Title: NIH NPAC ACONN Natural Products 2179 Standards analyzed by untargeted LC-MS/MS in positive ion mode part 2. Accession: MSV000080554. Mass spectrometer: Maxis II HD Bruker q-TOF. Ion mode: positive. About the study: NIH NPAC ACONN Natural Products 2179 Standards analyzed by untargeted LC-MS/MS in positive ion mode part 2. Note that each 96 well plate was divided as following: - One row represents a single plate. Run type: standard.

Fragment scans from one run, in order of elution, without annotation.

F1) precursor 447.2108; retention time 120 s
79.020:1000 315.160:349 297.149:279 269.158:210 333.171:206 251.146:138 351.178:135 223.150:134 305.175:127 241.160:120 157.103:100 243.180:92 235.148:92 220.126:89

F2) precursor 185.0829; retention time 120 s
134.920:1000 124.990:682 116.910:512 152.930:476 90.948:458 123.992:442 153.056:414 139.040:356 145.989:350 154.929:336 136.918:312 153.959:290 88.967:286 116.982:220

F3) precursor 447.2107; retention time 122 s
79.019:1000 285.037:463 429.169:399 269.150:328 315.161:316 241.164:309 369.152:293 119.085:261 136.062:256 171.115:253 187.069:242 167.075:216 203.109:209 334.140:201

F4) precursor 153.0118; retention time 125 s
97.008:1000 78.996:575 140.979:455 101.015:337 109.010:192 123.008:185 141.015:168 104.995:162 141.985:161 150.966:156 110.018:132 118.016:131 122.964:124 90.981:100

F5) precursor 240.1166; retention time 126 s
223.089:1000 181.076:492 195.094:427 84.959:319 154.065:223 198.997:142 180.984:116 240.120:116 120.981:102 152.986:84 224.087:75 162.976:74 118.974:72 196.094:69

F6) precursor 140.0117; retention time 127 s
97.007:1000 99.004:696 78.996:405 124.965:367 117.018:205 122.986:183 122.970:166 124.999:164 80.992:161 93.978:125 101.874:104 136.983:94 115.002:80 110.013:78

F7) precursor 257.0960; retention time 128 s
134.957:1000 152.968:539 195.093:468 196.957:280 150.953:216 178.947:171 79.022:135 168.964:119 199.119:93 90.948:78 120.940:78 119.936:68 197.074:65 197.103:60

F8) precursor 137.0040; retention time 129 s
95.009:1000 95.999:817 86.992:718 86.004:415 77.987:389 104.015:303 125.012:208 97.004:156 116.006:113 76.998:87 87.928:47 108.008:44 74.012:40 80.012:40

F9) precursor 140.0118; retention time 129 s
99.003:1000 97.006:996 124.968:641 88.990:533 106.955:455 124.999:439 127.007:413 117.014:374 125.974:367 104.962:337 109.014:273 115.020:199 119.017:197 110.009:169

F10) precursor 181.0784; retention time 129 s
181.077:1000 154.065:954 155.061:935 153.057:476 128.051:299 179.060:268 127.054:163 145.064:137 105.045:134 126.047:104 146.064:102 125.042:83 129.042:83 101.009:64

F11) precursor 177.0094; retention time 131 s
95.009:1000 104.015:633 96.003:316 86.003:292 116.006:241 86.997:171 105.013:144 125.012:140 118.001:103 87.997:99 97.004:81 117.003:77 147.007:66 126.009:56

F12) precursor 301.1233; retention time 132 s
267.076:1000 283.110:994 239.082:979 301.120:901 268.087:420 225.066:396 197.075:335 182.084:228 211.086:192 240.091:185 241.102:181 210.080:153 285.088:101 198.083:92

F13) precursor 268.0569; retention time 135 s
147.045:1000 119.050:419 239.022:364 134.979:363 79.022:272 152.991:264 203.000:217 91.053:214 181.076:194 187.042:169 171.000:161 223.090:155 146.999:154 221.011:136

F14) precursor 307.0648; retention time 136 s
147.045:1000 119.050:431 91.054:255 152.989:255 221.013:236 187.041:228 239.027:204 95.009:192 171.001:175 199.045:167 238.053:163 208.052:149 97.029:149 134.978:144

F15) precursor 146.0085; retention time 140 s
134.920:1000 86.002:841 95.010:778 100.945:693 90.944:533 86.992:426 135.920:414 116.007:408 104.015:354 95.997:304 116.995:286 78.995:261 123.991:225 106.928:223

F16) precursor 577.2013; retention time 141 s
149.097:1000 167.107:332 329.162:303 311.149:267 121.101:236 293.139:111 93.070:101 150.100:99 81.070:75 79.020:69 111.044:58 109.029:37 330.166:35 168.110:30

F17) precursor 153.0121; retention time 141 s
97.008:1000 78.997:568 140.981:463 109.011:433 141.010:413 123.007:348 76.963:339 118.016:326 139.003:282 101.016:274 141.985:272 90.982:237 79.019:185 92.946:184

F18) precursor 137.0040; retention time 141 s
95.999:1000 86.992:889 95.008:732 86.000:517 77.987:479 104.014:363 116.007:334 87.928:101 96.998:71 79.986:67 125.006:61 94.042:55 88.002:53 78.980:52

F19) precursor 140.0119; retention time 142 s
97.008:1000 99.003:640 124.965:155 88.996:153 101.994:151 125.969:143 117.015:137 125.003:120 92.991:112 78.966:109 78.991:101 110.010:97 118.017:80 131.996:79

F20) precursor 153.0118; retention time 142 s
97.008:1000 78.996:369 104.995:278 140.983:277 141.016:272 110.019:226 101.012:199 108.991:132 141.988:130 88.994:117 116.992:114 118.016:110 122.968:104 150.966:99

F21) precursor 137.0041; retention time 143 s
95.010:1000 95.999:686 86.993:605 104.014:444 86.003:370 76.998:153 116.005:125 97.007:73 88.000:71 120.967:64 77.987:61 104.991:60 107.000:54 99.003:54

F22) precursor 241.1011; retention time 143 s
181.077:1000 223.087:895 195.092:739 154.067:363 84.959:356 180.985:187 102.972:143 162.973:124 168.073:89 115.052:85 167.062:83 155.062:81 182.083:76 198.994:71

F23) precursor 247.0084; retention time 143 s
159.008:1000 186.930:736 171.904:597 187.003:565 153.895:424 143.012:383 168.995:312 168.917:287 143.983:282 140.997:267 125.001:252 90.903:182 97.007:97 108.914:94

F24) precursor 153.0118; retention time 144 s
97.008:1000 78.997:430 118.017:233 104.993:231 122.973:221 141.016:216 115.018:149 123.008:141 72.937:122 140.979:116 110.020:114 88.994:99 141.989:65 140.960:61

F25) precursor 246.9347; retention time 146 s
159.008:1000 186.927:698 143.013:569 187.003:566 171.906:464 153.894:366 143.985:266 168.919:253 168.991:209 189.916:194 90.904:154 140.999:116 108.914:108 125.005:100

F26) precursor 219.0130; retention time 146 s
159.007:1000 143.982:350 140.999:305 158.955:115 145.979:110 201.003:102 219.013:84 122.985:65 79.000:61 176.985:60 143.930:58 141.988:55 168.928:43 125.013:43

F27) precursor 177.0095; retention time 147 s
95.009:1000 104.015:546 86.004:377 96.007:276 116.006:186 105.014:175 117.004:118 86.995:113 97.003:98 125.011:93 87.993:77 126.011:68 76.997:68 118.000:57

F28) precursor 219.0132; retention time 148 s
159.007:1000 143.982:398 140.995:189 219.010:182 99.005:109 158.952:99 145.976:95 125.975:82 160.010:54 125.012:53 158.973:52 80.988:50 97.007:48 141.989:48

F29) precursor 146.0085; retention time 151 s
95.009:1000 104.012:896 86.993:757 70.957:479 116.913:318 90.949:310 86.008:299 95.997:273 134.920:265 136.914:257 79.017:222 91.947:192 108.957:190 109.959:181

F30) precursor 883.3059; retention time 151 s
179.071:1000 177.056:471 161.061:153 151.076:86 180.076:80 178.060:70 133.064:67 105.071:34 197.084:27 147.048:26 159.047:24

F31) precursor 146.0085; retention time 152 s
134.923:1000 95.009:681 96.000:653 90.947:542 104.014:353 86.002:327 77.987:280 72.934:194 118.952:190 135.922:180 136.963:179 71.929:150 87.949:149 125.012:149

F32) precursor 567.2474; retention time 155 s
567.246:1000 371.170:125 353.161:44 219.062:42 237.069:22 549.236:21 163.086:20 123.116:18 220.069:16 181.052:14 301.099:13 372.164:12 170.959:10 188.933:10

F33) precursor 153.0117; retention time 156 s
97.010:1000 78.996:819 140.978:631 141.018:609 109.012:454 141.988:439 104.998:428 132.014:345 106.974:310 90.952:258 123.008:240 108.989:203 110.017:179 79.024:169

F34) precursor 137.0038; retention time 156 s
95.009:1000 95.998:975 86.992:846 77.987:554 86.004:527 104.016:413 87.999:117 97.007:112 87.928:110 116.008:65 107.001:50 108.013:48 83.991:48 69.987:47

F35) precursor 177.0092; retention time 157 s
95.009:1000 104.015:570 96.006:334 86.003:292 116.007:198 117.003:183 125.012:159 105.012:127 97.004:126 147.005:110 86.997:104 118.003:68 126.009:63 108.997:45

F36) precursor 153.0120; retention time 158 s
97.007:1000 141.016:755 101.014:669 123.010:436 78.998:280 110.022:272 132.014:268 72.936:221 108.962:184 118.018:184 106.001:181 119.915:119 78.980:117 90.976:115

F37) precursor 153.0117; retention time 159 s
97.008:1000 78.997:651 141.017:373 140.979:353 104.994:204 118.018:168 123.007:164 79.021:132 74.928:110 122.969:107 101.014:100 141.984:92 75.974:78 114.992:66

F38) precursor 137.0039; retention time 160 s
95.009:1000 95.999:717 86.993:556 104.014:315 86.003:263 77.989:210 116.005:163 125.008:75 87.995:65 76.998:57 87.927:50 96.999:50 102.951:40 97.995:39

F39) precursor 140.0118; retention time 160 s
97.007:1000 99.005:794 124.966:355 80.991:353 78.997:222 117.015:188 79.021:161 127.958:111 119.017:105 81.983:88 122.968:83 107.953:79 101.994:76 109.977:71

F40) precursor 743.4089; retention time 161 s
79.020:1000 497.328:883 515.340:722 451.321:634 187.148:519 173.132:423 479.319:365 391.299:347 219.178:337 171.116:337 175.148:295 157.104:262 185.136:256 147.117:252

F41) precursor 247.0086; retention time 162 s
159.007:1000 187.003:768 186.930:570 143.984:444 143.012:382 153.894:369 171.906:362 168.992:240 125.001:186 108.914:134 168.919:119 171.980:92 140.995:88 90.906:86

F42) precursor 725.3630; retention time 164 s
79.020:1000 453.304:314 173.132:191 175.149:165 407.299:131 517.316:126 185.132:121 435.295:113 119.086:101 105.071:97 201.166:77 187.146:74 147.119:71 171.118:71

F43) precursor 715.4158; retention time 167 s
487.343:1000 79.020:818 469.335:584 201.163:434 451.324:369 205.160:356 405.315:276 159.118:253 80.023:243 199.149:235 173.131:230 488.347:223 219.173:214 175.150:213

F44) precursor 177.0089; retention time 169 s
95.009:1000 104.014:345 96.007:285 86.003:224 117.004:190 116.006:153 86.993:117 76.998:96 105.013:88 147.005:81 125.013:77 118.001:72 97.005:70 87.997:50

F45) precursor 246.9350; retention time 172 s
159.008:1000 186.929:687 143.013:655 171.904:545 187.003:505 153.894:454 125.001:370 168.991:351 143.984:327 168.918:323 189.917:198 90.903:177 140.998:160 126.925:124

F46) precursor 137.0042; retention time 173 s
96.000:1000 95.009:933 86.992:637 104.015:474 86.003:268 77.989:222 97.003:174 116.007:105 76.998:48 95.978:47 78.996:42 99.007:35 108.013:34 105.012:32

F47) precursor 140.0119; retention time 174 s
99.005:1000 97.009:569 124.967:556 131.999:276 101.992:261 125.971:231 87.959:217 80.990:212 100.008:212 78.994:203 110.005:202 87.999:187 77.986:173 117.005:166

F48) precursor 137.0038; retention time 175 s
95.010:1000 86.993:768 95.999:732 104.015:511 77.988:318 86.003:289 116.007:244 76.998:154 108.012:101 78.011:75 105.005:62 125.013:42 109.987:40 80.884:34

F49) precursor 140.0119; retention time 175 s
97.007:1000 99.004:802 110.009:592 124.966:519 78.995:319 125.973:209 117.015:191 70.978:168 87.994:158 119.015:152 95.010:128 113.987:126 106.011:121 127.953:113

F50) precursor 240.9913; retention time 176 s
84.960:1000 223.089:646 180.985:644 181.077:435 162.975:379 102.971:335 154.065:226 138.993:220 195.092:180 120.983:146 86.902:132 134.978:131 134.964:87 173.002:79

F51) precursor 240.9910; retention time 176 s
84.959:1000 180.986:535 102.970:265 223.086:251 195.094:240 181.075:221 198.994:158 162.976:106 154.067:76 88.938:64 124.997:58 135.121:56 167.064:56 189.010:54

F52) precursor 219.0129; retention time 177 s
159.007:1000 143.984:330 140.998:111 122.989:67 99.001:62 158.951:42 145.977:41 192.971:40 134.956:38 142.977:38 160.017:31 116.009:30 141.995:29 193.087:25

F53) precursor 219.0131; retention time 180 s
159.008:1000 143.983:485 161.995:165 201.004:151 219.010:97 158.956:82 152.965:70 194.994:70 128.061:66 134.955:62 110.986:61 90.000:53 99.009:53 125.973:51

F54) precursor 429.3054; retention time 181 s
411.291:1000 267.176:528 429.301:400 107.086:396 285.185:341 173.095:282 393.280:260 412.296:246 145.102:244 181.123:215 159.080:214 121.065:208 185.134:174 295.208:151

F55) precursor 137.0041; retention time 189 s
95.010:1000 95.998:755 86.992:675 104.015:388 86.003:387 77.987:381 116.005:155 76.998:60 87.998:56 99.005:49 102.952:39 78.993:35 117.044:33 90.000:33

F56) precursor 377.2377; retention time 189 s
205.121:1000 317.211:944 220.146:476 335.224:375 164.085:205 177.092:178 202.141:171 206.129:164 151.074:153 178.097:150 121.100:141 318.214:139 97.072:136 119.087:130

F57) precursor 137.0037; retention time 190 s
95.009:1000 86.992:709 95.999:620 104.014:436 77.988:270 86.002:254 116.006:209 69.979:33 102.952:33 80.013:29 87.928:29 78.989:28

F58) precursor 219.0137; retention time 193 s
159.005:1000 143.982:272 99.006:268 145.979:236 161.008:218 97.006:185 158.954:177 140.998:177 78.994:143 80.990:109 161.998:104 160.014:83 152.992:76 219.013:75

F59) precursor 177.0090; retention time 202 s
95.010:1000 104.015:491 86.003:351 116.006:301 96.006:219 117.004:197 125.011:132 97.004:110 126.009:110 86.995:105 147.005:87 118.001:86 91.054:64 105.011:62

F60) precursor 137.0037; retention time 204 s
95.009:1000 95.999:931 86.993:644 104.014:422 86.003:323 77.988:189 76.997:92 87.995:77 97.007:66 87.928:63 116.006:60 120.962:48 109.007:43 105.006:39

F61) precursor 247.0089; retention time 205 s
186.929:1000 187.003:936 159.008:893 143.010:554 153.893:480 140.996:394 171.905:362 143.985:331 125.003:297 168.992:267 168.915:260 189.914:257 90.905:206 187.930:94

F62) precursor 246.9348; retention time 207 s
159.008:1000 186.930:846 171.906:642 187.003:569 143.013:447 168.919:396 153.894:286 143.983:282 125.002:248 189.916:116 108.910:108 90.903:103 168.992:100 140.997:75

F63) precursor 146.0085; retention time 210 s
95.009:1000 86.994:400 135.921:393 85.998:314 136.917:245 95.062:209 95.999:158 97.002:147 72.086:141 125.004:135 115.973:117 104.012:116 108.009:102 126.969:102

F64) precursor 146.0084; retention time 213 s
86.003:1000 86.992:638 95.011:608 104.014:479 95.999:397 134.921:228 76.995:148 70.958:142 116.997:141 88.966:139 76.950:134 84.091:126 100.932:126 107.001:122

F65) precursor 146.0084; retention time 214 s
95.010:1000 86.995:465 104.012:428 116.005:411 90.948:330 125.013:157 87.997:152 95.993:144 135.946:130 88.967:113 117.008:101 116.102:100 86.002:97 103.986:92

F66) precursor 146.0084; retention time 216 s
95.009:1000 86.993:468 104.014:462 95.999:459 86.004:196 70.958:73 77.986:72 116.003:71 90.950:65 88.911:62 117.976:53 76.998:52 87.893:50 91.948:46

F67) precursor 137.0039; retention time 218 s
86.993:1000 95.010:990 95.999:955 104.015:510 86.004:481 77.987:332 116.005:231 104.002:162 97.005:108 125.012:102 77.001:82 78.987:72 100.980:69 98.984:65

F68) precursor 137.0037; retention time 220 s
95.009:1000 86.992:851 95.999:736 104.015:448 86.003:329 77.988:265 125.013:141 78.989:130 87.994:119 76.998:112 103.984:98 87.928:75 77.956:68 116.991:66

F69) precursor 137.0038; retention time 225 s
95.010:1000 96.000:699 86.992:509 104.013:354 77.987:271 86.003:183 116.006:87 78.989:81 108.011:62 97.003:55 73.981:52 90.948:43 116.999:35 107.003:32

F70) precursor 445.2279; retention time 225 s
195.029:1000 193.016:134 167.035:82 196.034:81 157.102:63 211.022:60 93.070:59 135.121:57 91.056:49 203.183:47 215.139:47 206.198:43 177.128:43 163.073:41

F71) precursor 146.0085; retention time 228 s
95.009:1000 95.998:608 116.005:230 125.013:219 90.947:202 78.053:162 104.014:156 77.988:155 124.996:153 86.994:138 118.972:126 72.937:123 117.914:122 107.001:109

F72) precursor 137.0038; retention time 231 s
86.994:1000 95.010:874 104.014:599 95.998:573 77.987:466 86.005:379 79.017:217 108.011:196 107.990:184 116.000:171 120.963:157 76.998:133 86.033:114 107.001:90

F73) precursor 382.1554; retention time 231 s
174.010:1000 268.996:939 287.007:923 343.069:659 79.021:541 149.131:381 144.008:380 214.042:307 325.060:281 123.114:261 309.040:242 195.003:240 301.028:231 267.018:206

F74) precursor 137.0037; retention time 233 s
86.992:1000 96.000:968 95.010:949 104.015:704 86.004:413 77.986:261 97.004:184 87.927:144 118.954:98 108.015:94 116.005:88 103.981:83 108.003:79 102.948:77

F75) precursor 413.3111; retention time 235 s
269.190:1000 231.175:686 181.123:663 213.164:655 157.102:654 121.066:641 413.308:614 251.178:548 107.087:433 163.111:431 143.084:420 119.085:349 131.084:259 133.100:256

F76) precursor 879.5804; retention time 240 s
469.295:1000 451.284:954 470.298:238 452.287:227 471.300:39 453.292:28

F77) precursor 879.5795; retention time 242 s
451.284:1000 469.295:914 470.299:241 452.287:228 471.302:30 453.291:26

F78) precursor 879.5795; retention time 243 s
469.295:1000 451.284:950 470.301:314 452.291:265 453.277:42 452.249:42 471.296:36 451.500:30 263.168:29 249.078:25 664.276:25 173.126:24 217.160:23 148.126:23

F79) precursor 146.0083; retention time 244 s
95.009:1000 86.994:334 104.010:306 86.000:285 73.980:210 96.003:209 77.981:191 99.007:155 86.972:144 115.986:143 136.919:117 132.929:105 84.958:81 73.937:61

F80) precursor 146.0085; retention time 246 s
86.003:1000 104.017:993 102.955:561 116.009:529 77.987:486 95.990:410 95.007:393 76.994:388 88.000:274 107.953:237 116.060:212 122.967:171 89.039:98

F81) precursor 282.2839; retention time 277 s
282.281:1000 93.072:543 265.256:408 121.101:374 79.053:318 247.245:298 135.118:279 111.083:261 100.075:252 212.200:247 137.131:227 83.084:221 128.107:216 146.827:170

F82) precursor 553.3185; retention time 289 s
251.047:1000 363.173:915 307.112:611 419.234:504 475.297:284 364.178:134 252.053:93 308.116:92 175.017:75 225.042:74 420.236:66 476.304:53 299.060:49 79.020:36

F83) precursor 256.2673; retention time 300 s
256.265:1000 79.022:239 102.927:117 74.934:112 115.966:110 196.143:103 143.989:102 83.086:94 84.081:87 175.071:80 125.102:78 110.960:70 210.226:69 190.969:69

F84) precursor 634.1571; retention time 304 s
634.156:1000 91.054:17 269.882:16 229.017:16 121.106:15 265.847:14 516.276:14 200.012:13 444.971:13 374.096:13 226.062:13 166.129:12 305.017:12 224.044:11

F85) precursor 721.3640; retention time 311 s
721.359:1000 587.278:18 107.971:12 81.070:10 177.172:8 559.147:8 561.215:8 392.884:8 432.917:7 435.421:7 535.286:7 698.039:7 446.796:6 217.008:6

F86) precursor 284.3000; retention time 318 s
284.297:1000 256.891:145 92.949:131 233.899:131 228.751:79 110.958:71 210.883:61 193.843:60 133.969:59 73.930:57 238.248:57 74.934:56 144.052:54 116.970:53

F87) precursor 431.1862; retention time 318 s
431.182:1000 415.148:273 416.153:203 401.129:90 417.149:42 402.133:28 90.977:25 270.815:25 134.071:23 399.122:22 275.200:22 415.043:20 106.076:20 389.192:19

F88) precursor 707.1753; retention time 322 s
707.172:1000 301.056:21 227.040:20 225.045:14 357.076:9 109.067:9 431.085:8 355.068:7 223.064:7 226.051:7 373.095:7 284.035:7 149.048:7 432.086:7

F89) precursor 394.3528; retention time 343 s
394.348:1000 134.098:308 323.263:109 322.255:50 106.051:38 135.101:37 148.113:31 253.027:29 293.088:28 118.080:25 205.038:23 177.119:21 226.957:20 177.014:20

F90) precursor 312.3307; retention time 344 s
312.327:1000 294.314:118 200.131:75 97.072:69 170.912:63 116.986:58 152.953:49 310.245:47 197.978:33 141.893:33

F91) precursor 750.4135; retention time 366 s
709.387:1000 710.385:363 711.386:350 693.353:132 712.387:53 694.362:49 695.350:45 387.204:41 331.150:39 487.189:28 653.321:28 333.066:25 489.176:22 710.318:21
